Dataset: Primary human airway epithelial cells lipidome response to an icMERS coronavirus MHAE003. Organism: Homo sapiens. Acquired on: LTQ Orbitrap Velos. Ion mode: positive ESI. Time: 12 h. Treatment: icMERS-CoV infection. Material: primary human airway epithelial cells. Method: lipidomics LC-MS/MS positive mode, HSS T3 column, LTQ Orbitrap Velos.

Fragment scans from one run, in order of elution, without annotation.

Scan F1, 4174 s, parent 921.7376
552.8179	263
575.7863	222
576.7435	282
581.0089	296
599.7201	229
600.7413	180
601.7455	423
602.7431	475
621.7590	170
622.8342	166
623.7491	106
624.7321	225
625.7257	105
626.7812	100
650.8505	85
652.0195	77
862.0360	300
863.0696	366
887.0992	147
903.1420	176
904.1691	551
905.0365	999

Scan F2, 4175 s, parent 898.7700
598.7495	43
599.7925	171
600.7261	416
601.7278	324
881.0225	548
882.0079	999
882.6989	50

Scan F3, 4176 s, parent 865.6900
197.1418	999
198.1263	329
237.2488	124
646.7188	105
666.8792	105
667.8568	132
668.8993	310
669.9061	186
680.8756	136
681.9198	164
714.7318	104
715.8251	130
755.8920	129
782.8646	172
783.8723	330
806.9542	199
809.9844	119
823.0537	224
832.9486	136
834.0350	563
834.9487	287
848.0800	415

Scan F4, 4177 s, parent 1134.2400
296.3299	42
552.6057	501
553.6094	961
554.6129	395
580.6373	472
581.6403	999
582.6434	510

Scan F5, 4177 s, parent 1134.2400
552.8326	491
553.8224	907
554.7934	459
580.8417	506
581.8369	999
582.8216	511

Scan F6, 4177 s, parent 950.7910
491.5829	61
493.5249	325
509.5205	143
521.6584	43
580.8235	999
581.8211	418
603.7318	162
619.7205	92
763.9109	101
773.9659	64
774.9943	132
791.9402	85

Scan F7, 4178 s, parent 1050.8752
366.4402	63
464.4845	616
569.6595	74
586.9097	47
587.7286	999
712.8199	266
740.7268	171
784.8779	135
1033.1976	93

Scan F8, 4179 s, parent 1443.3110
545.7656	292
591.7625	338
722.0624	258
736.8678	305
804.9355	296
826.8672	349
843.9816	351
868.9105	581
871.8252	296
877.7019	266
886.1007	324
895.6364	375
1070.7384	304
1144.3560	752
1188.9395	471
1226.6765	511
1299.8224	610
1324.0337	273
1364.7589	367
1397.4457	389
1425.7512	307
1426.7644	999

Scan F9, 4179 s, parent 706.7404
184.0714	44
653.9302	108
671.9164	999
687.9495	50
688.9996	155
689.9076	305

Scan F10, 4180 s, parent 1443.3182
481.8380	308
556.5010	401
580.6492	357
606.4823	395
625.8533	462
780.1231	425
852.5145	325
855.8909	501
857.0432	999
882.3933	361
966.1984	413
1131.0782	299
1160.1721	284
1192.3864	378
1234.1826	282
1257.5400	298
1272.6622	357
1344.5735	314
1411.5504	282
1425.0632	360
1425.8334	360
1434.1276	316

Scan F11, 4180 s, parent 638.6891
102.0449	252
123.9274	226
262.0312	224
282.3167	286
283.2623	516
298.3121	253
300.3242	330
311.2909	354
328.3570	541
329.3609	999
330.3590	314
338.3778	257
352.3941	457
353.3941	445
356.3867	440
357.3904	995
358.3977	337
382.1000	287
382.3939	313
410.4038	274
573.4509	241
620.7000	244

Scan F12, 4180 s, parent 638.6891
283.6891	59
296.8160	48
329.6510	249
338.6513	81
352.8030	122
353.6856	63
381.7852	42
382.7094	72
385.4597	70
400.4839	42
410.7545	63
422.7810	43
510.7466	48
551.0273	66
578.7060	241
580.8313	93
582.5214	87
596.7349	55
602.9020	43
620.0774	305
620.9131	999
621.9445	247

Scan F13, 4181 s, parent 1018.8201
457.5388	342
458.4327	189
581.9441	164
611.7992	196
735.9979	174
736.9165	262
780.0527	173
878.0765	723
886.0372	180
916.1232	207
934.4288	170
956.5281	181
959.2316	316
961.2611	195
963.0413	170
968.4070	180
984.3048	198
987.0635	179
990.3301	203
1000.8560	999
1001.6073	832
1002.3237	226

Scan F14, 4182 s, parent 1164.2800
580.6346	173
581.6407	633
582.6433	999
583.6477	626
584.6515	145

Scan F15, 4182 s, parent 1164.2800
580.9268	147
581.9082	633
582.9182	999
583.8926	636
584.9148	158

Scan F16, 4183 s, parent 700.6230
390.4515	46
581.8635	264
582.8453	719
583.8497	297
682.0944	107
683.0819	202
683.8152	999

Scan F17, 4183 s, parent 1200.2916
560.6572	258
580.9237	560
581.9529	563
583.5641	248
587.6415	211
596.6440	532
597.9033	511
598.7926	521
602.7488	206
613.9164	207
614.8482	999
620.9742	834
621.9545	746
622.7958	206
624.8062	310
640.9083	532
642.8561	400
900.0616	228
961.0710	267
1089.1996	210
1142.0614	258
1183.5092	800

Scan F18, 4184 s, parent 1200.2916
580.7860	471
587.5963	92
594.8824	124
596.7061	858
597.7314	999
598.6771	94
601.5649	87
608.7500	101
612.6529	124
613.7347	268
620.9340	988
624.8789	133
625.9730	327
639.7399	228
641.8474	125
861.9839	105
945.3575	103
1036.4196	101
1118.5427	113
1140.5522	143
1182.5256	377
1194.4084	121

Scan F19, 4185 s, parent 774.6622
184.1787	42
495.5780	68
496.5443	47
517.5952	526
518.6302	218
523.6404	123
524.6488	63
545.6467	999
546.6373	489
573.6696	127
574.6757	54
580.8534	345
756.0662	255
757.0134	243

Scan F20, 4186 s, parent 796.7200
521.6296	84
522.6569	289
523.6511	423
524.6609	250
525.6594	296
549.6896	227
550.6919	804
551.6799	999
578.7268	122
579.6982	213
779.9358	248

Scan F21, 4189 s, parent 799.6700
517.6284	441
521.6659	51
523.6914	50
543.6661	462
545.6622	354
549.7016	144
571.7022	999
572.3442	47
599.7323	215
782.0883	46

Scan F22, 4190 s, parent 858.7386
533.7106	43
535.6672	46
547.6490	102
549.6833	180
559.6578	321
561.6732	762
573.6792	457
575.5992	144
585.6543	49
587.6873	619
589.7059	75
599.6919	71
601.6923	246
603.7474	138
613.7085	61
615.7430	52
800.8313	50
823.9786	164
841.3254	127
842.0020	999

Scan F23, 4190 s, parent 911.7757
592.7875	52
594.4878	56
610.8141	60
810.2218	49
818.8240	101
827.0291	699
832.5028	76
848.6622	212
849.2693	68
850.8188	85
852.0386	234
853.1089	53
854.0856	185
864.9279	181
870.2104	49
876.2517	106
877.1730	153
878.9496	54
880.1078	56
893.2148	269
894.1705	999
895.1458	305

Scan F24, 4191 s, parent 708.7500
647.9412	58
652.9180	143
655.9698	189
673.1105	100
673.9595	999
690.0294	93
691.0336	395
691.9338	532

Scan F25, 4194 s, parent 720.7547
95.0853	43
184.0727	999
702.7510	46

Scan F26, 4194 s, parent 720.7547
184.1307	72
367.4000	56
577.7219	41
579.7333	62
660.9564	50
662.8586	43
668.0088	43
685.9216	250
702.0055	132
703.0947	426
703.9478	999

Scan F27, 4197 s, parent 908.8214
563.7399	92
575.7054	328
587.7318	84
589.7905	94
599.7032	54
603.8049	41
609.7430	258
611.7565	195
613.8101	45
623.8258	67
635.8077	200
637.8551	258
649.7550	174
873.1683	62
874.0583	999
890.2150	59
891.2083	113
892.0343	378

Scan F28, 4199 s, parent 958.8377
607.7518	112
625.7295	212
635.8600	97
637.9232	332
639.7947	85
659.8691	184
665.8936	79
667.9397	71
677.7610	96
689.9238	89
701.9238	159
896.2374	129
898.4752	150
899.3815	100
901.2155	154
922.9117	257
924.1239	493
925.2012	108
940.4608	514
941.2640	999
942.1998	915
944.9352	88

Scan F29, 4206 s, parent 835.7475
523.7073	75
535.6537	306
536.6653	559
537.6927	53
547.7411	79
548.6324	125
549.7537	97
563.6918	303
564.7001	706
565.7480	99
566.6720	69
575.6775	197
576.7090	293
592.8558	54
604.7960	105
723.8729	50
776.8241	104
779.8944	999
817.2046	51
818.1232	143
819.0046	225

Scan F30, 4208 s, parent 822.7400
521.7119	102
522.6923	307
523.7043	488
524.6814	373
525.6801	368
547.6893	81
548.7200	314
549.7192	573
550.7157	907
551.6982	999
552.6984	48
575.7361	89
576.7175	320
577.7319	456
578.8071	129
579.7446	190
806.0120	281

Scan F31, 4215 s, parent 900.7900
576.7517	45
599.7402	99
600.7628	257
601.7609	341
602.7422	362
603.7319	287
866.0363	73
883.0735	392
884.0533	999

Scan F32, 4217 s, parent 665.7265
171.1162	77
180.1330	7
227.1781	24
300.3240	42
301.3276	19
328.3522	7
330.3319	7
338.3773	20
339.3820	7
352.3927	57
353.3969	27
356.3875	147
357.3905	102
368.0389	7
384.2426	6
386.3438	7
496.2678	8
497.2728	9
553.3281	8
646.7218	20
647.7280	23
665.7349	999

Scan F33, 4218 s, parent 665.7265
227.2466	231
245.2503	209
352.6750	287
353.6583	96
553.6597	150
608.6754	167
609.6732	784
630.8148	292
646.9601	729
647.9506	999
648.9939	543

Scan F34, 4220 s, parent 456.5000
169.1900	216
171.2184	249
257.1181	140
304.3308	287
329.7532	513
350.8037	415
367.7080	498
368.6505	543
369.9907	129
372.8506	105
382.2401	311
384.4488	193
396.4814	999
399.6592	375
402.3476	113
410.6755	618
412.0197	342
415.9503	104
420.8845	147
428.4811	164
439.3209	348
448.1829	274

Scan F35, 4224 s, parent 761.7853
184.2027	671
185.2339	102
535.9099	51
701.7776	76
703.3462	41
704.0261	66
720.2264	40
726.0581	86
727.0306	61
743.9596	623
745.0886	999

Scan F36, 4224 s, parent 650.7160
632.1974	90
633.0654	405
633.8981	999

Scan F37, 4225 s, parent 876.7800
537.8090	77
564.8945	111
571.8361	102
575.6946	189
576.6958	284
577.7478	346
578.8345	303
579.7408	150
595.6985	284
597.7825	435
601.7498	86
602.7198	140
603.7896	254
604.7295	242
605.7094	220
606.8055	119
607.8007	92
621.7357	117
623.7689	235
842.0948	104
858.9480	164
860.0411	999

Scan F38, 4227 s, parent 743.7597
337.3944	55
473.6832	46
477.6520	57
491.6840	64
505.7550	50
519.6865	47
533.7504	53
575.8850	44
589.7118	49
602.8210	46
603.8474	45
617.9084	44
631.8882	48
655.9703	45
659.8900	61
673.9292	53
685.9613	50
688.0292	58
698.1149	50
707.9484	107
725.3501	103
726.0337	999

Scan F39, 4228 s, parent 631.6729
151.1546	57
391.6702	55
445.7104	42
449.7109	77
463.7007	134
477.7823	126
491.6718	97
505.7546	145
519.7292	113
529.7766	49
533.7800	84
547.8943	104
561.8757	134
573.6557	74
575.8865	86
595.8683	44
613.0229	52
613.8876	999
614.7397	81

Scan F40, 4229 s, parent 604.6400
149.1473	98
450.6791	74
464.7387	118
478.6579	165
492.7109	168
506.7786	230
520.8246	265
529.7779	180
530.7200	141
534.7679	287
547.6624	83
548.8423	200
585.8397	116
586.8481	999
587.8086	115

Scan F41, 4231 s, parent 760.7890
184.1596	941
702.6249	51
704.9774	62
724.9323	48
726.0067	93
743.0050	367
744.0081	999

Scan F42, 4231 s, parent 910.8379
575.7738	71
577.7504	417
587.7277	172
589.7703	493
591.8179	226
601.7549	219
611.7720	500
613.7758	90
615.8630	67
625.8021	95
637.8336	415
639.8262	73
641.7980	214
651.8377	196
853.0879	90
863.9105	76
875.4858	86
876.1321	999
892.1583	123
893.3010	248
894.0708	877
894.7188	57

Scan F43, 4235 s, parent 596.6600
577.9905	999
578.9938	133

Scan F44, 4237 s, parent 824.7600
523.7220	321
524.7021	911
525.6993	824
549.6916	260
550.7170	789
551.7141	939
552.7726	156
553.7307	187
577.7394	196
578.7720	737
579.7570	999
807.2456	44
808.0111	324

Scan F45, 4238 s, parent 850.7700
549.6953	287
550.6937	999
551.6764	944
575.7782	72
576.7133	198
577.7264	331
578.7548	271
579.7258	309
603.8171	76
604.7498	271
605.7697	367
834.0210	438

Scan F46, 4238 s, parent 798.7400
523.6727	267
524.6993	941
525.7029	999
551.7362	133
552.7203	532
553.7153	668
554.3517	41

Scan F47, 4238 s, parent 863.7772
95.0852	999
97.1013	555
109.1018	834
121.1000	640
212.8023	462
261.2194	744
315.0465	418
339.2884	521
371.9640	405
421.7994	463
517.1221	457
531.7697	451
562.5068	439
564.5103	612
577.5129	829
592.5189	573
627.2819	372
650.6839	385
680.6196	399
722.2495	370
844.9180	625
856.3358	368

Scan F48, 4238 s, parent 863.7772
525.6805	223
549.7732	241
562.7086	245
563.7544	341
564.8361	572
565.7267	516
566.7112	293
575.8168	193
576.6965	224
577.7001	546
578.7054	346
589.9050	226
590.7355	427
591.7466	547
592.7096	465
604.8438	170
606.8132	158
807.9506	324
829.1345	217
845.2638	234
846.1217	542
847.0281	999

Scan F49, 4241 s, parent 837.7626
499.7007	327
523.7230	672
525.7423	476
537.7289	324
538.7659	342
543.7164	234
549.7599	868
551.7650	362
552.7437	406
563.7676	312
564.7239	405
565.7162	642
566.7750	643
577.8169	592
578.8154	325
580.8467	436
592.8407	329
706.9734	505
778.9225	768
781.8903	826
820.0895	999
821.0111	294

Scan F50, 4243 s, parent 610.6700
352.6700	92
592.0212	999
592.9965	77

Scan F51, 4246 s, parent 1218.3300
608.6690	511
609.6729	999
610.6765	482

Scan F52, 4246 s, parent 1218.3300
608.9724	567
609.9071	999
610.8881	497

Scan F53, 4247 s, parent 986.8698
370.7166	127
558.3746	119
687.8833	173
703.9530	187
725.2637	123
731.0096	129
754.9136	110
758.9329	128
854.2263	140
893.3593	131
909.2971	115
924.3322	132
926.7286	299
927.3997	159
929.0234	216
930.1293	124
951.3256	311
952.2979	355
953.9142	121
968.4978	694
969.3585	996
970.1709	999

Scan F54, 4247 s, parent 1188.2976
296.3304	42
580.6377	959
581.6407	910
608.6681	941
609.6718	999

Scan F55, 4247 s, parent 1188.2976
580.8578	962
581.8274	853
582.5105	42
608.9167	978
609.8939	999

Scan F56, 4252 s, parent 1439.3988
447.8016	196
562.4119	108
687.7504	104
760.3691	131
836.9492	136
851.3805	155
852.0430	111
862.2736	112
1079.1477	152
1181.4700	161
1183.5857	168
1253.5087	211
1284.0095	211
1298.4604	218
1316.1050	143
1330.9833	121
1337.8850	121
1369.2228	205
1370.0863	378
1377.9285	139
1396.5007	117
1414.7465	999

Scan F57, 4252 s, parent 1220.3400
296.3309	69
297.3336	106
298.3365	49
352.3928	60
353.3953	117
354.3995	55
591.6589	52
592.6651	67
593.6677	51
608.6682	180
609.6717	693
610.6753	999
611.6785	658
612.6826	162

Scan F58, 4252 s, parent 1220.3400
608.9023	144
609.9054	668
610.8909	999
611.8723	668
612.8579	175

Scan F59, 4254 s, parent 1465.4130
374.9584	235
376.6964	255
638.0140	303
755.7097	273
786.2756	293
878.9797	359
879.9635	920
891.6306	412
920.8099	250
994.0947	584
1018.0088	232
1049.6666	444
1102.3027	468
1153.0217	318
1200.6964	398
1245.3118	294
1275.6959	443
1298.6062	240
1371.0734	268
1406.3793	229
1424.7441	999
1448.7430	577

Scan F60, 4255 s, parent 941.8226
588.7957	70
594.8457	62
604.8329	77
615.8281	67
630.0767	82
640.7540	97
641.8646	95
642.8777	69
643.7687	83
655.8227	74
656.9517	72
687.8585	84
826.1189	78
881.2396	67
884.1818	78
885.8879	138
906.1100	115
907.1675	77
923.2097	575
924.2106	999
925.1470	319
925.7681	62
